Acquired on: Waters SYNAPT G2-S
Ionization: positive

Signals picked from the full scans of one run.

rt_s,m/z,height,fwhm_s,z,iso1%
681,118.086,6.0e2,5,-,-
681,116.972,5.2e2,16,-,-
681,257.878,4.8e2,5,-,-
684,299.295,4.9e2,5,-,-
685,299.060,6.2e2,5,-,-
685,163.076,6.1e2,4,-,-
687,113.964,6.2e3,4,-,-
687,131.974,2.9e3,4,-,-
687,141.959,2.9e3,5,-,-
687,193.930,2.4e3,5,-,-
687,227.175,1.9e3,5,-,-
687,190.872,1.0e3,27,-,-
687,219.935,1.0e3,7,-,-
687,186.935,8.6e2,44,-,-
687,118.086,6.4e2,5,-,-
688,218.867,2.1e3,20,-,-
688,244.867,1.1e3,11,-,-
688,209.951,7.8e2,24,-,-
688,282.882,6.3e2,8,-,-
690,219.173,9.8e2,5,-,-
690,271.262,4.8e2,5,-,-
692,113.964,5.8e3,4,-,-
692,141.959,2.5e3,4,-,-
692,131.974,2.4e3,4,-,-
692,227.175,1.8e3,4,-,-
692,213.888,6.4e2,19,-,-
692,188.924,6.2e2,17,-,-
692,118.086,6.2e2,4,-,-
695,187.126,6.3e2,6,-,-
698,113.964,6.3e3,4,-,-
698,131.974,3.3e3,4,1,6
698,141.959,3.2e3,4,-,-
698,159.969,1.6e3,10,1,10
700,281.050,1.3e3,5,-,-
700,299.061,7.3e2,10,-,-
700,297.082,5.2e2,5,-,-
701,271.263,6.5e2,10,-,-
701,133.065,5.6e2,5,-,-
703,141.959,3.0e3,4,1,11
703,131.974,2.6e3,4,-,-
